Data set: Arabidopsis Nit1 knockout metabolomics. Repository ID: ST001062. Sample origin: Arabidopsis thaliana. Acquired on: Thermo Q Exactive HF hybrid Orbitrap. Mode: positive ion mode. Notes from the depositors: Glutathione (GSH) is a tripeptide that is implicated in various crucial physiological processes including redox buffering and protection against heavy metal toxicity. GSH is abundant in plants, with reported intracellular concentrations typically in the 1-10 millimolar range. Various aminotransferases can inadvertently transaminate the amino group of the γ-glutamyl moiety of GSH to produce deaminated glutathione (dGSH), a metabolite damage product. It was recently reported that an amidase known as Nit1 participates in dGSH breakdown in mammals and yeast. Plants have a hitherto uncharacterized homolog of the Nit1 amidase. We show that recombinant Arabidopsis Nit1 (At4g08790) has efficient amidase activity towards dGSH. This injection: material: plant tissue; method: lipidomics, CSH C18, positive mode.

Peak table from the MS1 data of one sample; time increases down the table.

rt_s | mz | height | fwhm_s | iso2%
365 | 996.717 | 6.1e5 | 3 | 96
366 | 852.649 | 8.0e5 | 4 | 13
366 | 200.074 | 6.8e5 | 32 | -
366 | 805.581 | 4.2e6 | 3 | 15
366 | 800.625 | 3.4e6 | 4 | 17
366 | 814.633 | 2.1e6 | 4 | -
366 | 214.074 | 5.9e5 | 11 | -
367 | 214.080 | 1.3e6 | 12 | -
367 | 907.533 | 1.6e6 | 3 | 26
367 | 187.062 | 8.9e5 | 15 | -
367 | 891.529 | 6.9e5 | 4 | -
368 | 856.607 | 1.1e6 | 3 | -
370 | 304.212 | 6.8e5 | 3 | -
370 | 223.639 | 2.8e6 | 5 | -
370 | 834.531 | 6.9e5 | 5 | -
371 | 223.632 | 4.9e6 | 5 | -
371 | 223.389 | 3.8e6 | 5 | -
371 | 893.056 | 7.3e5 | 5 | -
371 | 886.219 | 5.0e5 | 3 | -
371 | 900.960 | 4.8e5 | 4 | -
371 | 1008.681 | 8.6e5 | 5 | 63
371 | 861.799 | 6.3e5 | 5 | -
371 | 927.069 | 5.7e5 | 3 | -
372 | 304.208 | 6.3e5 | 4 | -
372 | 223.130 | 5.8e5 | 4 | -
372 | 980.648 | 4.0e6 | 5 | 42
372 | 994.665 | 2.2e6 | 5 | 38
372 | 720.554 | 2.0e6 | 6 | -
372 | 522.598 | 1.6e6 | 4 | -
372 | 838.659 | 1.4e6 | 2 | -
372 | 749.665 | 1.3e6 | 14 | -
372 | 568.428 | 9.5e5 | 4 | -
372 | 953.602 | 7.8e5 | 5 | -
372 | 937.531 | 7.4e5 | 5 | -
372 | 878.522 | 6.8e5 | 5 | -
372 | 684.204 | 6.2e5 | 3 | -
372 | 751.552 | 6.0e5 | 2 | -
372 | 1090.718 | 4.9e5 | 6 | -
374 | 159.031 | 9.8e5 | 12 | -
374 | 748.661 | 2.4e6 | 14 | -
374 | 750.667 | 5.5e5 | 3 | -
374 | 870.623 | 2.1e6 | 3 | 17
374 | 552.433 | 1.4e6 | 5 | -
374 | 896.674 | 5.1e5 | 4 | -
375 | 915.526 | 3.2e6 | 6 | 41
375 | 746.571 | 1.2e6 | 3 | -
375 | 214.100 | 1.1e6 | 14 | -
375 | 214.080 | 9.7e5 | 3 | -
376 | 749.624 | 5.1e6 | 4 | 17
376 | 939.549 | 2.9e6 | 5 | 42
376 | 748.615 | 6.5e5 | 3 | -
376 | 553.437 | 6.0e5 | 6 | -
376 | 407.368 | 6.0e5 | 5 | -
376 | 217.195 | 5.1e5 | 5 | -
376 | 475.430 | 5.0e5 | 4 | -
376 | 543.493 | 1.2e6 | 4 | -
376 | 826.677 | 1.1e6 | 4 | 16
376 | 810.601 | 9.3e5 | 4 | -
376 | 812.694 | 8.8e5 | 3 | 19
376 | 800.661 | 8.7e5 | 5 | 22
376 | 866.589 | 8.0e5 | 8 | 11
376 | 766.652 | 7.3e5 | 3 | -
376 | 203.180 | 6.5e5 | 4 | -
376 | 908.532 | 5.8e5 | 6 | -
376 | 888.568 | 5.8e5 | 7 | -
377 | 760.699 | 2.4e6 | 4 | 17
377 | 848.660 | 6.2e5 | 3 | -
378 | 907.532 | 1.0e6 | 4 | -
378 | 639.576 | 4.6e6 | 4 | -
378 | 789.617 | 2.3e6 | 5 | 16
378 | 552.515 | 1.7e6 | 3 | -
378 | 753.619 | 6.9e5 | 4 | -
378 | 666.603 | 5.5e5 | 4 | -
378 | 663.454 | 5.5e5 | 10 | -
379 | 152.632 | 1.8e6 | 3 | -
379 | 152.636 | 1.2e6 | 3 | -
379 | 848.272 | 5.7e5 | 3 | 75
379 | 152.887 | 5.1e5 | 3 | -
379 | 593.515 | 2.6e6 | 3 | 11
379 | 152.883 | 7.4e5 | 3 | -
379 | 683.484 | 6.9e5 | 4 | -
379 | 782.645 | 6.8e5 | 4 | -
379 | 153.871 | 5.3e5 | 4 | -
380 | 631.471 | 2.5e6 | 4 | 16
380 | 640.579 | 1.0e6 | 4 | -
380 | 263.237 | 9.0e5 | 3 | -
380 | 867.544 | 1.4e6 | 4 | 28
380 | 271.242 | 6.1e5 | 7 | -
381 | 737.622 | 3.6e6 | 7 | 15
381 | 673.456 | 6.5e5 | 4 | 35
381 | 931.595 | 1.4e6 | 4 | 23
382 | 637.560 | 5.4e6 | 5 | -
382 | 664.589 | 1.5e6 | 4 | -
383 | 302.145 | 7.6e5 | 4 | -
383 | 141.001 | 3.8e6 | 17 | -
383 | 214.106 | 5.3e5 | 6 | -
384 | 878.670 | 2.4e6 | 4 | 19
384 | 856.689 | 1.9e6 | 4 | 16
384 | 852.655 | 3.2e6 | 3 | 16
384 | 794.569 | 2.9e6 | 3 | 14
384 | 830.673 | 2.7e6 | 4 | 17
384 | 236.168 | 2.0e6 | 14 | -
384 | 209.081 | 9.4e5 | 2 | -
384 | 798.602 | 9.3e5 | 3 | -
384 | 887.569 | 6.3e5 | 3 | 27
384 | 816.550 | 5.9e5 | 4 | -
384 | 578.531 | 5.4e5 | 8 | -
384 | 191.071 | 5.2e5 | 2 | -
385 | 892.609 | 1.7e6 | 3 | 13
385 | 866.665 | 9.6e5 | 3 | 18
385 | 407.368 | 6.1e5 | 4 | -
385 | 840.649 | 2.7e6 | 3 | 18
385 | 753.618 | 5.6e5 | 3 | -
386 | 748.661 | 1.8e6 | 3 | 25
387 | 545.509 | 3.7e6 | 5 | 8
387 | 891.565 | 2.7e6 | 4 | -
387 | 339.305 | 5.1e5 | 4 | -
387 | 214.074 | 6.5e5 | 20 | -
388 | 552.515 | 2.7e6 | 3 | 8
388 | 582.553 | 1.3e6 | 5 | -
388 | 223.382 | 1.2e6 | 3 | -
388 | 875.570 | 1.0e6 | 3 | -
388 | 1000.738 | 9.5e5 | 3 | 18
388 | 662.571 | 8.9e5 | 2 | -
388 | 223.632 | 8.8e5 | 3 | -
388 | 279.153 | 7.8e5 | 5 | -
388 | 980.648 | 7.7e5 | 5 | 51
388 | 565.568 | 7.6e5 | 3 | -
388 | 223.389 | 7.3e5 | 2 | -
388 | 562.536 | 5.5e5 | 2 | -
388 | 223.639 | 5.2e5 | 3 | -
389 | 214.102 | 1.1e6 | 16 | -
390 | 820.550 | 7.5e5 | 5 | -
391 | 664.589 | 1.0e6 | 4 | 7
391 | 862.620 | 9.4e5 | 10 | 24
391 | 641.513 | 5.2e6 | 4 | 10
391 | 880.631 | 1.1e6 | 4 | 22
392 | 568.429 | 2.4e6 | 6 | -
392 | 781.582 | 1.1e6 | 3 | 13
392 | 854.665 | 1.1e6 | 4 | 19
392 | 892.606 | 5.8e5 | 6 | -
393 | 165.128 | 4.8e6 | 4 | -
393 | 696.591 | 1.6e6 | 3 | 14
393 | 858.623 | 1.4e6 | 4 | 18
393 | 413.267 | 1.1e6 | 11 | -
393 | 782.646 | 8.6e5 | 5 | -
393 | 701.549 | 6.4e5 | 3 | -
394 | 737.622 | 2.0e6 | 4 | 18
394 | 679.432 | 1.4e6 | 4 | -
394 | 301.141 | 4.2e6 | 11 | -
394 | 679.619 | 3.9e6 | 5 | -
394 | 760.699 | 8.7e5 | 4 | 28
394 | 805.613 | 6.5e5 | 4 | -
394 | 617.603 | 4.9e5 | 4 | -
394 | 214.080 | 1.6e6 | 22 | -
395 | 141.001 | 4.0e6 | 21 | -
395 | 434.825 | 8.1e5 | 3 | -
395 | 824.618 | 2.4e6 | 4 | 14
395 | 846.600 | 7.1e5 | 4 | -
395 | 753.617 | 6.6e5 | 4 | -
395 | 868.643 | 6.0e5 | 3 | -
395 | 1029.703 | 5.0e5 | 4 | 35
396 | 800.659 | 1.5e6 | 6 | -
396 | 748.661 | 1.4e6 | 4 | 15
396 | 807.594 | 5.6e5 | 4 | -
397 | 654.604 | 4.0e6 | 5 | 11
397 | 702.602 | 3.6e6 | 5 | 11
397 | 848.660 | 2.2e6 | 4 | 17
397 | 363.269 | 1.5e6 | 4 | -
397 | 410.779 | 8.5e5 | 12 | -
397 | 826.678 | 1.9e6 | 4 | 20
398 | 562.536 | 1.9e6 | 3 | 9
398 | 676.586 | 1.7e6 | 7 | 10
398 | 820.585 | 1.7e6 | 4 | -
398 | 327.305 | 1.3e6 | 3 | -
398 | 580.546 | 1.2e6 | 3 | -
398 | 842.565 | 5.7e5 | 4 | -
398 | 695.614 | 2.9e6 | 4 | -
398 | 730.651 | 1.9e6 | 7 | -
398 | 822.644 | 1.5e6 | 3 | -
398 | 300.145 | 1.2e6 | 62 | -
398 | 735.607 | 1.1e6 | 3 | -
398 | 608.578 | 1.1e6 | 3 | 15
398 | 585.501 | 1.0e6 | 3 | -
398 | 285.258 | 7.3e5 | 4 | -
398 | 758.683 | 7.3e5 | 4 | -
398 | 635.614 | 7.1e5 | 2 | -
398 | 767.657 | 4.9e5 | 2 | -
398 | 629.513 | 1.0e6 | 3 | -
399 | 624.557 | 1.6e6 | 4 | 13
400 | 214.102 | 1.1e6 | 14 | -
401 | 407.368 | 1.2e6 | 5 | -
401 | 557.436 | 7.1e5 | 4 | -
401 | 489.374 | 6.6e5 | 4 | -
401 | 788.609 | 6.1e5 | 6 | -
401 | 848.581 | 5.9e5 | 8 | -
401 | 847.575 | 5.0e5 | 3 | -
401 | 767.632 | 4.3e6 | 4 | 18
401 | 766.653 | 3.1e6 | 4 | -
401 | 191.107 | 2.7e6 | 4 | -
401 | 805.590 | 1.6e6 | 3 | -
401 | 811.673 | 1.5e6 | 5 | -
401 | 599.483 | 1.1e6 | 4 | 7
401 | 475.431 | 1.0e6 | 4 | -
401 | 339.305 | 1.0e6 | 4 | -
401 | 667.546 | 9.9e5 | 4 | 8
401 | 151.076 | 9.7e5 | 4 | -
401 | 205.123 | 7.9e5 | 5 | -
401 | 531.421 | 7.8e5 | 4 | -
401 | 271.242 | 6.8e5 | 3 | -
401 | 982.259 | 6.5e5 | 3 | 70
401 | 196.161 | 5.4e5 | 4 | -
401 | 840.613 | 5.4e5 | 3 | -
401 | 421.311 | 5.4e5 | 4 | -
401 | 395.368 | 5.4e5 | 10 | -
401 | 463.358 | 5.2e5 | 4 | -
401 | 748.615 | 5.0e5 | 5 | -
401 | 217.195 | 5.0e5 | 5 | -
401 | 203.180 | 4.9e5 | 3 | -
402 | 543.493 | 5.1e5 | 4 | -
402 | 679.619 | 3.7e6 | 4 | -
402 | 892.686 | 3.2e6 | 6 | 19
402 | 480.514 | 1.5e6 | 4 | -
402 | 697.629 | 1.3e6 | 5 | -
402 | 1029.702 | 7.5e5 | 3 | -
402 | 733.669 | 6.2e5 | 4 | -
402 | 834.601 | 4.9e5 | 3 | -
404 | 812.619 | 3.5e6 | 4 | 15
404 | 419.352 | 2.4e6 | 3 | -
404 | 531.478 | 1.6e6 | 4 | -
404 | 708.651 | 1.1e6 | 5 | -
404 | 478.390 | 1.1e6 | 41 | -
404 | 816.649 | 9.6e5 | 5 | 21
404 | 137.123 | 8.8e5 | 3 | -
404 | 692.598 | 8.5e5 | 3 | -
404 | 786.603 | 7.4e5 | 3 | -
404 | 191.071 | 6.6e5 | 4 | -
404 | 570.439 | 6.1e5 | 4 | -
404 | 137.127 | 5.9e5 | 3 | -
404 | 862.618 | 5.4e5 | 3 | -
404 | 575.516 | 5.4e5 | 3 | -
404 | 731.655 | 4.9e5 | 3 | -
404 | 492.442 | 4.9e5 | 3 | -
404 | 698.631 | 1.5e6 | 5 | 11
404 | 165.128 | 8.3e5 | 4 | -
404 | 553.461 | 5.7e5 | 3 | -
404 | 850.598 | 5.6e5 | 4 | -
405 | 366.264 | 1.8e6 | 61 | -
405 | 695.614 | 1.0e6 | 4 | -
405 | 730.651 | 8.1e5 | 3 | -
405 | 211.168 | 5.2e5 | 4 | -
405 | 684.642 | 9.0e5 | 4 | -
405 | 886.692 | 6.8e5 | 3 | -
406 | 907.596 | 4.2e6 | 3 | 22
406 | 163.133 | 1.9e6 | 110 | -
406 | 891.541 | 7.2e5 | 3 | -
406 | 889.747 | 5.8e5 | 4 | -
406 | 586.541 | 2.1e6 | 3 | 8
406 | 551.504 | 1.2e6 | 3 | 11
407 | 591.497 | 2.3e6 | 4 | 10
409 | 800.657 | 5.4e5 | 5 | 26
409 | 786.676 | 1.1e6 | 4 | -
409 | 751.639 | 9.8e5 | 4 | 17
409 | 552.433 | 9.2e5 | 5 | -
409 | 829.656 | 8.2e5 | 4 | 25
409 | 159.011 | 7.3e5 | 41 | -
409 | 791.633 | 6.3e5 | 3 | -
409 | 456.421 | 5.8e5 | 4 | -
410 | 758.223 | 3.0e6 | 4 | 62
410 | 693.565 | 2.3e6 | 4 | 11
410 | 555.448 | 7.8e5 | 5 | -
410 | 617.513 | 4.0e6 | 4 | 11
410 | 163.133 | 1.6e6 | 7 | -
410 | 748.661 | 1.6e6 | 4 | 16
410 | 869.683 | 9.2e5 | 5 | -
411 | 554.445 | 3.5e6 | 5 | -
411 | 688.609 | 1.5e6 | 5 | -
411 | 640.589 | 1.1e6 | 4 | 14
411 | 863.696 | 9.0e5 | 4 | 22
411 | 577.520 | 8.1e5 | 3 | -
411 | 339.290 | 5.1e5 | 3 | -
411 | 749.624 | 1.2e6 | 4 | -
411 | 916.603 | 1.0e6 | 6 | -
411 | 767.634 | 5.2e5 | 4 | -
412 | 842.665 | 4.5e6 | 4 | -
412 | 894.620 | 3.6e6 | 6 | 18
412 | 784.661 | 1.7e6 | 4 | -
412 | 1023.701 | 9.2e5 | 4 | -
412 | 922.291 | 6.1e5 | 3 | 69
412 | 789.617 | 5.9e5 | 5 | -
412 | 769.488 | 5.9e5 | 13 | -
412 | 191.107 | 1.5e6 | 4 | -
413 | 1002.754 | 6.1e5 | 5 | 14
413 | 976.739 | 4.9e5 | 4 | -
413 | 664.625 | 2.8e6 | 4 | -
413 | 822.566 | 1.1e6 | 6 | -
413 | 732.667 | 2.4e6 | 4 | 14
413 | 737.622 | 1.2e6 | 4 | -
413 | 686.607 | 1.1e6 | 4 | -
414 | 411.786 | 1.0e6 | 13 | -
414 | 714.656 | 8.7e5 | 4 | 19
414 | 760.699 | 7.3e5 | 4 | 21
414 | 680.623 | 6.5e5 | 4 | -
414 | 424.794 | 2.8e6 | 5 | -
414 | 638.609 | 2.7e6 | 3 | 11
414 | 848.581 | 2.2e6 | 4 | 21
414 | 660.591 | 1.1e6 | 3 | -
414 | 617.603 | 1.0e6 | 3 | 13
414 | 679.619 | 8.9e5 | 4 | -
414 | 808.550 | 6.5e5 | 5 | -
415 | 413.267 | 1.3e6 | 27 | -
415 | 436.343 | 1.2e6 | 25 | -
415 | 852.674 | 1.2e6 | 4 | -
415 | 857.628 | 1.1e6 | 4 | 24
415 | 876.695 | 6.8e5 | 3 | -
415 | 682.636 | 8.9e5 | 3 | -
415 | 395.368 | 4.9e5 | 4 | -
416 | 656.620 | 8.0e5 | 5 | -
416 | 812.618 | 6.2e5 | 5 | -
416 | 828.694 | 1.4e6 | 5 | -
417 | 141.001 | 3.8e6 | 5 | -
417 | 214.078 | 1.6e6 | 60 | -
417 | 219.048 | 7.7e5 | 61 | -
417 | 214.101 | 1.1e6 | 12 | -
417 | 324.217 | 4.0e6 | 62 | -
417 | 850.676 | 1.5e6 | 5 | -
417 | 668.619 | 6.3e5 | 6 | -
418 | 901.549 | 2.4e6 | 3 | -
418 | 887.570 | 1.5e6 | 3 | 20
418 | 923.531 | 5.3e5 | 3 | 32
419 | 301.141 | 5.4e6 | 39 | 2
419 | 659.502 | 6.6e5 | 4 | -
419 | 341.306 | 5.0e5 | 4 | -
419 | 666.605 | 1.7e6 | 4 | -
419 | 603.534 | 4.9e5 | 4 | -
421 | 648.536 | 1.2e6 | 3 | 7
421 | 870.598 | 8.9e5 | 2 | -
421 | 844.756 | 7.0e5 | 5 | -
421 | 628.552 | 5.9e5 | 3 | -
421 | 848.617 | 2.0e6 | 3 | -
421 | 821.681 | 1.2e6 | 6 | 21
422 | 884.719 | 5.1e5 | 4 | -
422 | 906.702 | 8.0e5 | 4 | -
422 | 818.731 | 7.4e5 | 5 | -
423 | 494.530 | 5.7e5 | 4 | -
423 | 882.645 | 5.3e5 | 5 | 19
423 | 141.001 | 3.5e6 | 9 | -
423 | 214.102 | 1.3e6 | 8 | -
424 | 156.113 | 1.1e6 | 59 | -
424 | 188.055 | 6.3e5 | 61 | -
424 | 822.600 | 5.2e6 | 4 | 15
424 | 816.724 | 4.1e6 | 6 | -
424 | 880.686 | 3.1e6 | 3 | 15
424 | 150.027 | 2.6e6 | 16 | -
424 | 858.704 | 2.6e6 | 3 | 14
424 | 868.681 | 2.4e6 | 3 | 19
424 | 806.535 | 2.0e6 | 4 | -
424 | 844.581 | 1.5e6 | 5 | 16
424 | 1049.713 | 1.0e6 | 3 | 21
424 | 610.542 | 9.8e5 | 3 | -
424 | 615.497 | 7.1e5 | 3 | -
424 | 1057.734 | 5.4e5 | 3 | -
424 | 895.562 | 5.0e5 | 3 | -
425 | 679.619 | 1.0e6 | 4 | 16
426 | 737.623 | 6.8e5 | 4 | -
427 | 789.616 | 2.5e6 | 4 | 20
427 | 746.610 | 1.9e6 | 4 | -
427 | 750.627 | 1.0e6 | 4 | -
427 | 812.692 | 9.7e5 | 4 | -
427 | 1024.760 | 7.7e5 | 5 | 33
427 | 826.672 | 6.8e5 | 4 | -
427 | 411.786 | 5.8e5 | 4 | -
427 | 798.641 | 3.9e6 | 6 | -
427 | 803.597 | 2.5e6 | 4 | 21
428 | 805.685 | 4.6e6 | 4 | 24
428 | 828.761 | 1.7e6 | 4 | 19
428 | 434.825 | 6.2e5 | 4 | -
429 | 765.692 | 3.9e6 | 6 | 17
429 | 800.729 | 3.7e6 | 6 | 20
429 | 281.165 | 8.7e5 | 62 | -
429 | 697.630 | 6.7e5 | 5 | -
431 | 845.628 | 1.4e6 | 4 | 19
431 | 233.113 | 5.6e5 | 31 | -
432 | 688.623 | 5.2e5 | 3 | -
432 | 840.673 | 4.4e6 | 3 | 18
432 | 470.436 | 3.5e6 | 3 | -
432 | 666.640 | 2.0e6 | 3 | 15
432 | 810.678 | 1.9e6 | 2 | -
432 | 448.841 | 1.3e6 | 3 | -
432 | 896.674 | 1.1e6 | 4 | -
432 | 886.653 | 1.1e6 | 3 | -
432 | 704.617 | 1.0e6 | 3 | -
432 | 191.071 | 6.6e5 | 2 | -
432 | 1056.277 | 6.5e5 | 3 | 95
432 | 764.635 | 6.2e5 | 2 | -
432 | 597.467 | 5.5e5 | 2 | -
432 | 383.368 | 5.3e5 | 3 | -
433 | 765.618 | 2.1e6 | 4 | 22
433 | 425.802 | 1.9e6 | 6 | -
433 | 640.624 | 1.7e6 | 3 | -
